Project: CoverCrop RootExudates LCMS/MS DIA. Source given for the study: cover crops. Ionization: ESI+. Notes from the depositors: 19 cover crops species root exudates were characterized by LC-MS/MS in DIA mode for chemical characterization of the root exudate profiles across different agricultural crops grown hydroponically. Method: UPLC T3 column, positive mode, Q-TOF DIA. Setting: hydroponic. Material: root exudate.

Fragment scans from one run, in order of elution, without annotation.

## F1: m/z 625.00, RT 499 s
m/z 84.960 0.50; 91.054 0.17; 131.086 0.20; 201.047 0.46; 210.087 0.39; 233.118 0.53; 268.207 0.19; 270.222 0.23; 279.094 0.50; 280.206 0.24; 282.222 0.39; 294.221 0.31; 296.238 0.22; 298.253 0.23; 300.270 0.24; 301.076 0.17; 302.285 0.26; 308.238 0.24; 310.253 0.18; 312.269 0.30; 314.285 0.80; 315.158 0.35; 316.300 0.44; 326.285 0.76; 327.288 0.17; 328.300 0.76; 329.303 0.17; 335.220 0.20; 340.299 0.18; 381.262 0.23; 411.199 1.00; 412.204 0.18; 417.281 0.21; 423.198 0.17; 497.237 0.81; 498.240 0.19

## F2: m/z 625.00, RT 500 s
m/z 84.960 0.63; 91.055 0.22; 201.047 0.61; 210.086 0.45; 233.117 0.65; 266.190 0.19; 268.206 0.25; 270.223 0.27; 279.094 0.56; 280.207 0.31; 282.222 0.45; 290.285 0.25; 294.222 0.38; 296.237 0.27; 298.253 0.26; 300.269 0.30; 301.077 0.19; 302.285 0.37; 308.238 0.22; 310.250 0.34; 312.269 0.33; 314.285 0.98; 315.158 0.25; 316.300 0.60; 326.285 0.95; 328.300 0.92; 329.304 0.19; 335.221 0.23; 340.300 0.22; 381.261 0.45; 411.199 0.98; 412.204 0.19; 417.282 0.35; 423.199 0.22; 497.236 1.00; 498.240 0.24

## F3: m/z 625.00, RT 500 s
m/z 84.960 0.61; 91.055 0.22; 201.047 0.66; 210.086 0.55; 233.118 0.58; 266.191 0.20; 268.207 0.24; 270.222 0.25; 279.095 0.69; 280.206 0.29; 282.221 0.47; 284.236 0.19; 290.285 0.39; 294.222 0.35; 296.238 0.28; 298.254 0.23; 300.269 0.27; 302.284 0.36; 306.223 0.19; 308.237 0.24; 310.251 0.28; 312.269 0.33; 314.284 0.92; 316.300 0.56; 319.225 0.21; 326.285 0.94; 327.289 0.20; 328.300 1.00; 333.206 0.19; 335.219 0.20; 340.300 0.24; 381.261 0.52; 411.201 0.77; 417.282 0.32; 497.236 0.98; 498.240 0.23

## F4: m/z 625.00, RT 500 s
m/z 84.960 0.56; 201.047 0.50; 210.087 0.43; 233.118 0.36; 268.206 0.23; 270.224 0.20; 279.093 0.46; 280.206 0.27; 282.222 0.49; 284.237 0.17; 290.285 0.48; 294.222 0.31; 296.239 0.26; 298.253 0.23; 300.270 0.29; 302.285 0.32; 308.237 0.23; 310.249 0.22; 312.268 0.31; 314.284 0.84; 315.287 0.19; 316.300 0.51; 319.226 0.17; 326.284 0.80; 327.287 0.17; 328.300 0.87; 329.304 0.17; 333.204 0.16; 335.221 0.21; 340.301 0.24; 381.262 0.48; 411.199 0.56; 417.281 0.23; 497.236 1.00; 498.242 0.24; 617.329 0.24

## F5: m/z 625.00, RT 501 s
m/z 84.960 0.44; 201.047 0.41; 207.066 0.16; 210.087 0.50; 233.119 0.19; 248.144 0.16; 265.108 0.16; 268.207 0.17; 279.093 0.45; 280.207 0.27; 282.222 0.33; 284.238 0.17; 290.285 0.41; 294.222 0.28; 296.238 0.20; 298.253 0.17; 300.268 0.23; 302.285 0.30; 308.238 0.20; 310.250 0.16; 312.269 0.21; 314.284 0.69; 316.299 0.33; 319.225 0.14; 326.284 0.62; 328.300 0.71; 329.303 0.14; 333.204 0.14; 335.219 0.17; 340.301 0.19; 381.261 0.30; 411.202 0.35; 417.282 0.13; 497.236 1.00; 498.240 0.23; 617.333 0.21

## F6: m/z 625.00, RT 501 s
m/z 84.960 0.34; 91.055 0.14; 110.034 0.12; 201.047 0.30; 210.087 0.50; 248.144 0.13; 265.109 0.12; 268.206 0.12; 279.094 0.32; 280.207 0.24; 282.222 0.29; 290.285 0.27; 294.222 0.20; 296.237 0.14; 298.254 0.14; 300.270 0.17; 302.284 0.22; 306.223 0.12; 308.238 0.15; 310.252 0.12; 312.268 0.16; 314.285 0.52; 316.301 0.27; 326.285 0.45; 327.168 0.14; 328.300 0.56; 329.305 0.14; 335.219 0.11; 340.300 0.16; 381.132 0.13; 381.262 0.15; 411.201 0.24; 497.237 1.00; 498.241 0.24; 529.278 0.18; 617.327 0.13

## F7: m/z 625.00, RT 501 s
m/z 84.960 0.28; 110.034 0.10; 201.047 0.26; 207.067 0.09; 210.087 0.48; 248.144 0.10; 265.109 0.11; 268.206 0.08; 279.093 0.24; 280.207 0.20; 282.222 0.25; 290.285 0.13; 294.222 0.13; 296.238 0.13; 298.253 0.10; 300.269 0.11; 300.288 0.09; 302.285 0.17; 308.237 0.10; 312.270 0.14; 314.285 0.39; 316.299 0.20; 319.226 0.08; 326.284 0.34; 327.168 0.31; 328.300 0.44; 329.303 0.09; 335.219 0.11; 338.285 0.08; 340.300 0.11; 351.181 0.10; 411.200 0.17; 497.236 1.00; 498.240 0.22; 529.276 0.21; 530.282 0.08

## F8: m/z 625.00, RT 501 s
m/z 84.960 0.24; 110.034 0.09; 201.047 0.25; 210.087 0.45; 223.108 0.08; 262.159 0.09; 279.094 0.25; 280.206 0.18; 282.221 0.21; 294.222 0.13; 296.238 0.10; 296.296 0.09; 298.253 0.09; 300.268 0.08; 300.288 0.16; 302.284 0.16; 308.239 0.10; 311.147 0.10; 312.268 0.11; 314.284 0.37; 316.300 0.20; 322.255 0.09; 326.285 0.29; 327.168 0.60; 328.174 0.11; 328.300 0.41; 335.218 0.09; 340.301 0.10; 351.181 0.10; 355.204 0.13; 397.185 0.10; 411.201 0.14; 438.312 0.18; 497.236 1.00; 498.240 0.22; 529.277 0.27

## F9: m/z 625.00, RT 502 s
m/z 84.960 0.20; 110.034 0.10; 201.047 0.22; 210.087 0.41; 223.108 0.13; 228.234 0.12; 262.160 0.10; 279.094 0.25; 280.207 0.16; 282.222 0.18; 294.222 0.13; 296.237 0.09; 296.295 0.08; 298.254 0.08; 300.288 0.15; 302.285 0.16; 308.239 0.08; 312.269 0.11; 314.284 0.32; 316.299 0.16; 326.285 0.24; 327.169 1.00; 328.173 0.19; 328.301 0.35; 329.304 0.07; 335.220 0.08; 340.300 0.09; 351.183 0.10; 355.202 0.32; 397.185 0.12; 411.199 0.13; 438.312 0.49; 439.315 0.14; 497.236 0.85; 498.240 0.21; 529.277 0.21

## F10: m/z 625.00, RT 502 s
m/z 84.960 0.13; 141.030 0.05; 201.047 0.12; 210.087 0.20; 223.109 0.12; 228.232 0.10; 262.160 0.07; 264.175 0.05; 279.094 0.13; 280.206 0.10; 282.221 0.10; 294.222 0.07; 296.238 0.05; 298.254 0.06; 300.287 0.11; 302.286 0.09; 305.187 0.05; 312.270 0.07; 314.285 0.19; 316.301 0.12; 326.284 0.15; 327.168 1.00; 328.172 0.17; 328.300 0.21; 340.301 0.06; 355.203 0.48; 356.207 0.10; 397.184 0.10; 411.200 0.08; 412.321 0.17; 423.200 0.05; 438.312 0.59; 439.315 0.17; 497.236 0.52; 498.240 0.11; 529.276 0.09

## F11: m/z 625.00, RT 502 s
m/z 84.960 0.11; 141.030 0.05; 201.047 0.10; 210.087 0.12; 223.108 0.11; 228.233 0.09; 262.160 0.05; 273.125 0.05; 279.093 0.10; 280.206 0.08; 282.222 0.08; 294.222 0.06; 298.255 0.05; 300.271 0.05; 300.290 0.07; 302.286 0.08; 305.186 0.06; 312.269 0.05; 314.285 0.15; 316.300 0.09; 326.284 0.12; 327.168 1.00; 328.172 0.18; 328.300 0.16; 340.300 0.05; 355.202 0.80; 356.206 0.18; 397.185 0.10; 411.202 0.06; 412.321 0.33; 413.326 0.09; 438.312 0.69; 439.315 0.20; 497.237 0.35; 498.240 0.08; 529.279 0.05

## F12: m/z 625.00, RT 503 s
m/z 84.960 0.07; 91.054 0.04; 201.047 0.07; 210.087 0.03; 223.108 0.06; 256.171 0.03; 262.160 0.03; 270.222 0.03; 273.125 0.07; 279.094 0.07; 280.207 0.05; 282.222 0.06; 294.221 0.04; 300.270 0.03; 302.285 0.04; 305.186 0.04; 312.268 0.03; 314.284 0.11; 316.299 0.06; 320.257 0.06; 326.285 0.08; 327.168 0.54; 328.172 0.10; 328.300 0.11; 340.301 0.04; 355.202 1.00; 356.205 0.21; 373.213 0.05; 395.193 0.05; 397.184 0.06; 412.321 0.38; 413.325 0.11; 429.190 0.06; 438.312 0.41; 439.315 0.11; 497.235 0.12

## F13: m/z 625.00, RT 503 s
m/z 84.960 0.06; 91.054 0.03; 201.047 0.07; 223.108 0.05; 256.171 0.04; 265.108 0.03; 270.221 0.04; 273.123 0.06; 279.094 0.07; 280.207 0.04; 282.222 0.06; 294.222 0.03; 300.273 0.04; 302.286 0.04; 312.269 0.03; 314.285 0.08; 316.300 0.06; 320.258 0.05; 326.285 0.07; 327.168 0.35; 328.173 0.06; 328.300 0.10; 340.300 0.04; 355.202 1.00; 356.205 0.21; 373.213 0.05; 381.261 0.04; 395.194 0.04; 397.185 0.05; 412.321 0.33; 413.324 0.08; 429.189 0.16; 430.192 0.03; 438.312 0.27; 439.315 0.07; 497.236 0.08

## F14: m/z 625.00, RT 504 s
m/z 84.960 0.08; 173.060 0.04; 201.047 0.08; 207.066 0.05; 256.170 0.06; 265.108 0.05; 270.222 0.05; 273.125 0.06; 279.094 0.09; 280.207 0.05; 282.222 0.07; 294.222 0.04; 300.270 0.04; 302.285 0.05; 312.268 0.04; 314.284 0.10; 316.300 0.07; 326.285 0.08; 327.168 0.22; 328.300 0.12; 340.300 0.04; 355.202 1.00; 356.205 0.23; 373.211 0.05; 381.262 0.07; 395.195 0.05; 412.321 0.26; 413.325 0.07; 429.188 0.49; 430.191 0.11; 438.311 0.17; 439.315 0.05; 461.308 0.04; 497.237 0.09; 534.209 0.04; 573.304 0.04

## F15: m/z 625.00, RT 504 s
m/z 84.960 0.08; 105.034 0.04; 149.024 0.05; 173.060 0.09; 201.047 0.08; 207.065 0.07; 256.170 0.05; 265.109 0.06; 270.221 0.05; 273.124 0.05; 279.093 0.08; 280.206 0.06; 282.222 0.07; 294.222 0.05; 300.269 0.04; 302.285 0.05; 314.284 0.09; 316.300 0.07; 326.284 0.08; 327.168 0.10; 328.300 0.14; 340.301 0.04; 355.202 0.76; 356.205 0.17; 373.214 0.04; 381.261 0.08; 412.321 0.15; 413.324 0.04; 429.188 1.00; 430.192 0.24; 438.311 0.08; 461.308 0.04; 497.236 0.10; 534.211 0.05; 573.303 0.07; 619.181 0.04

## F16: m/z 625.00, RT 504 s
m/z 84.960 0.05; 105.034 0.04; 149.024 0.04; 173.060 0.09; 201.047 0.04; 207.066 0.06; 210.087 0.03; 256.170 0.03; 265.108 0.04; 270.221 0.03; 279.093 0.05; 280.207 0.04; 282.222 0.05; 294.222 0.03; 300.270 0.02; 302.286 0.03; 314.284 0.05; 316.300 0.05; 326.284 0.05; 327.168 0.02; 328.300 0.08; 340.299 0.03; 355.201 0.30; 356.205 0.07; 381.261 0.05; 412.320 0.04; 429.188 1.00; 429.398 0.02; 430.192 0.23; 431.195 0.04; 438.312 0.02; 497.236 0.07; 534.209 0.03; 573.303 0.06; 619.182 0.04; 621.419 0.02

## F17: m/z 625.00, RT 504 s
m/z 84.960 0.04; 105.034 0.04; 149.024 0.04; 173.060 0.09; 201.047 0.04; 207.066 0.05; 210.087 0.02; 229.048 0.02; 265.109 0.04; 270.222 0.02; 279.093 0.04; 280.206 0.03; 282.222 0.04; 302.284 0.02; 314.285 0.04; 316.301 0.03; 326.285 0.04; 328.300 0.06; 340.300 0.02; 355.202 0.14; 356.205 0.03; 381.260 0.03; 425.288 0.03; 429.189 1.00; 429.398 0.03; 430.192 0.22; 431.195 0.04; 497.237 0.06; 534.211 0.02; 573.303 0.05; 619.182 0.04; 621.419 0.02

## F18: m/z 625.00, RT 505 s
m/z 84.960 0.03; 105.034 0.04; 149.023 0.04; 173.060 0.09; 201.046 0.03; 207.065 0.06; 210.086 0.03; 229.047 0.02; 265.108 0.04; 279.094 0.03; 280.207 0.02; 282.222 0.04; 314.285 0.04; 316.300 0.03; 326.285 0.04; 328.300 0.06; 355.202 0.08; 356.203 0.02; 381.261 0.02; 417.227 0.02; 425.287 0.03; 429.189 1.00; 429.398 0.03; 430.193 0.23; 431.195 0.03; 497.237 0.07; 534.210 0.02; 573.303 0.05; 619.181 0.05; 621.419 0.02

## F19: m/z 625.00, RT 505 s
m/z 84.960 0.03; 105.034 0.04; 149.024 0.05; 173.060 0.08; 201.047 0.04; 207.066 0.07; 210.086 0.05; 229.047 0.02; 250.159 0.02; 265.109 0.04; 279.094 0.04; 280.206 0.03; 282.222 0.04; 294.222 0.02; 302.285 0.02; 314.285 0.04; 316.300 0.03; 326.283 0.04; 328.300 0.08; 355.202 0.06; 417.224 0.03; 425.288 0.03; 429.189 1.00; 429.398 0.03; 430.192 0.22; 431.195 0.03; 497.236 0.11; 498.241 0.02; 534.211 0.02; 573.304 0.04; 619.181 0.05; 621.418 0.03

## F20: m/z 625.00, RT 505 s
m/z 84.959 0.05; 105.034 0.04; 149.024 0.05; 173.060 0.08; 201.047 0.05; 207.065 0.09; 210.087 0.09; 229.047 0.03; 250.159 0.04; 265.109 0.06; 270.222 0.03; 279.094 0.06; 280.206 0.03; 282.222 0.05; 294.221 0.03; 296.238 0.03; 298.254 0.03; 300.269 0.02; 302.284 0.03; 314.284 0.06; 316.300 0.04; 326.285 0.06; 328.300 0.09; 340.301 0.03; 342.317 0.03; 355.202 0.05; 417.227 0.03; 425.287 0.03; 429.188 1.00; 430.192 0.22; 431.195 0.03; 497.236 0.19; 498.240 0.04; 573.304 0.03; 619.182 0.07; 621.418 0.06

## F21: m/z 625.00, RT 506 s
m/z 84.960 0.08; 105.035 0.04; 110.034 0.05; 149.023 0.07; 173.060 0.08; 201.047 0.08; 207.066 0.11; 210.087 0.19; 229.048 0.04; 250.160 0.08; 265.107 0.07; 279.093 0.07; 280.206 0.05; 282.222 0.07; 294.220 0.05; 296.238 0.04; 298.253 0.03; 302.284 0.03; 311.148 0.04; 312.269 0.04; 314.285 0.09; 316.300 0.07; 326.284 0.08; 328.301 0.15; 340.301 0.05; 342.315 0.05; 351.180 0.04; 355.202 0.05; 417.225 0.04; 429.188 1.00; 430.192 0.22; 497.236 0.36; 498.240 0.08; 534.209 0.03; 619.182 0.09; 621.418 0.11

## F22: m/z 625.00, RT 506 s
m/z 84.960 0.12; 110.035 0.08; 149.024 0.11; 173.060 0.08; 201.048 0.12; 207.066 0.16; 210.087 0.36; 221.121 0.05; 250.160 0.16; 265.108 0.11; 279.094 0.12; 280.208 0.08; 282.222 0.09; 290.285 0.07; 294.222 0.07; 296.239 0.06; 300.270 0.06; 309.133 0.06; 311.148 0.06; 312.269 0.06; 314.285 0.15; 316.300 0.10; 326.285 0.13; 327.169 0.09; 328.300 0.21; 340.300 0.08; 342.316 0.09; 351.182 0.08; 355.203 0.07; 429.189 1.00; 430.192 0.21; 497.236 0.70; 498.239 0.15; 619.181 0.12; 621.419 0.23; 622.421 0.06

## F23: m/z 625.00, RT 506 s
m/z 84.960 0.13; 110.034 0.10; 149.024 0.11; 173.060 0.08; 201.047 0.13; 207.066 0.16; 210.087 0.39; 221.120 0.07; 250.159 0.21; 265.108 0.08; 279.094 0.14; 280.206 0.08; 282.221 0.09; 290.285 0.11; 294.222 0.08; 309.132 0.06; 311.147 0.07; 312.269 0.07; 314.285 0.15; 316.301 0.11; 319.155 0.06; 321.241 0.06; 326.284 0.12; 327.169 0.10; 328.300 0.21; 340.301 0.08; 342.316 0.08; 351.181 0.09; 429.189 1.00; 430.192 0.22; 497.236 0.73; 498.240 0.18; 617.329 0.11; 619.182 0.12; 621.418 0.29; 622.422 0.08

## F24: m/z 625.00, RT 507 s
m/z 84.960 0.09; 110.034 0.06; 149.024 0.06; 173.060 0.08; 201.047 0.09; 207.066 0.09; 210.087 0.22; 221.121 0.05; 250.159 0.15; 265.108 0.05; 279.094 0.09; 280.207 0.06; 282.223 0.06; 290.285 0.08; 294.221 0.05; 296.237 0.04; 312.269 0.04; 314.285 0.09; 316.300 0.07; 321.240 0.04; 326.285 0.08; 327.168 0.06; 328.300 0.14; 340.301 0.06; 342.317 0.05; 351.179 0.05; 423.200 0.04; 429.189 1.00; 430.192 0.22; 497.236 0.43; 498.240 0.10; 617.329 0.13; 618.335 0.04; 619.181 0.07; 621.418 0.22; 622.422 0.06

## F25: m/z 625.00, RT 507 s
m/z 84.960 0.05; 105.034 0.04; 110.034 0.03; 149.024 0.04; 173.060 0.09; 201.047 0.05; 207.066 0.05; 210.086 0.11; 221.121 0.04; 235.136 0.03; 250.160 0.11; 265.107 0.03; 279.094 0.06; 280.206 0.03; 282.223 0.04; 290.284 0.04; 294.222 0.03; 296.238 0.03; 314.284 0.05; 316.300 0.04; 321.241 0.03; 326.284 0.05; 328.300 0.09; 340.300 0.04; 351.180 0.03; 423.199 0.05; 429.188 1.00; 430.192 0.22; 431.194 0.03; 497.236 0.22; 498.239 0.05; 617.329 0.11; 618.332 0.04; 619.181 0.04; 621.418 0.16; 622.420 0.05

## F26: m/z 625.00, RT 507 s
m/z 84.960 0.04; 105.034 0.05; 149.023 0.03; 173.060 0.09; 201.047 0.03; 207.065 0.04; 210.086 0.06; 221.121 0.03; 250.159 0.08; 265.110 0.02; 279.093 0.04; 280.206 0.03; 282.222 0.03; 290.284 0.02; 294.221 0.02; 296.237 0.03; 314.284 0.04; 316.300 0.04; 326.284 0.04; 328.300 0.06; 340.300 0.03; 351.180 0.02; 423.199 0.08; 424.205 0.02; 429.188 1.00; 429.398 0.03; 430.192 0.22; 431.195 0.03; 497.235 0.12; 498.240 0.03; 617.329 0.09; 618.333 0.03; 619.182 0.03; 621.418 0.15; 622.421 0.05

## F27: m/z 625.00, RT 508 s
m/z 84.960 0.04; 105.034 0.04; 135.081 0.02; 173.059 0.09; 201.047 0.04; 207.066 0.03; 210.087 0.03; 250.159 0.07; 279.093 0.04; 280.206 0.02; 282.222 0.03; 294.222 0.02; 296.237 0.02; 314.285 0.03; 316.301 0.03; 326.285 0.03; 328.300 0.06; 340.299 0.04; 423.199 0.18; 424.202 0.03; 429.188 1.00; 429.398 0.03; 430.192 0.22; 431.196 0.03; 497.236 0.08; 617.329 0.07; 618.333 0.02; 619.181 0.02; 621.418 0.16; 622.422 0.05

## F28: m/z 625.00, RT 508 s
m/z 84.960 0.04; 105.034 0.05; 173.060 0.09; 201.047 0.03; 203.107 0.02; 207.065 0.02; 210.086 0.04; 250.159 0.07; 270.221 0.02; 279.094 0.04; 280.206 0.02; 282.222 0.04; 294.222 0.02; 296.239 0.03; 314.285 0.04; 316.301 0.03; 326.285 0.03; 328.300 0.07; 340.300 0.05; 423.199 0.39; 424.203 0.08; 425.209 0.02; 425.288 0.03; 429.189 1.00; 429.398 0.03; 430.192 0.23; 431.195 0.03; 497.237 0.06; 515.263 0.03; 617.330 0.05; 619.185 0.02; 621.418 0.21; 622.422 0.06

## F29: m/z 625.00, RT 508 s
m/z 84.960 0.05; 105.034 0.05; 173.059 0.09; 175.114 0.03; 201.047 0.05; 203.107 0.06; 207.066 0.03; 210.086 0.05; 235.134 0.03; 247.107 0.03; 250.159 0.07; 270.222 0.03; 276.102 0.05; 279.094 0.05; 280.205 0.03; 282.223 0.05; 294.221 0.03; 296.238 0.04; 314.284 0.05; 316.300 0.04; 326.285 0.04; 328.300 0.09; 329.187 0.03; 340.300 0.07; 423.199 0.89; 424.203 0.18; 425.209 0.04; 425.288 0.05; 429.188 1.00; 430.192 0.21; 431.195 0.03; 497.236 0.08; 515.262 0.05; 617.328 0.04; 621.418 0.33; 622.422 0.10

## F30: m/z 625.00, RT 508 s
m/z 84.960 0.04; 105.034 0.02; 110.034 0.02; 173.060 0.05; 175.112 0.03; 201.047 0.04; 203.107 0.06; 210.087 0.05; 235.135 0.02; 247.108 0.03; 250.159 0.04; 270.221 0.02; 276.103 0.10; 277.145 0.02; 279.094 0.04; 280.207 0.03; 282.221 0.04; 296.237 0.02; 312.269 0.02; 314.284 0.04; 316.300 0.04; 326.284 0.03; 328.300 0.07; 329.187 0.03; 340.300 0.05; 423.199 1.00; 423.408 0.03; 424.202 0.21; 425.208 0.05; 425.288 0.05; 429.189 0.52; 430.192 0.11; 497.236 0.05; 515.263 0.03; 621.418 0.30; 622.422 0.09
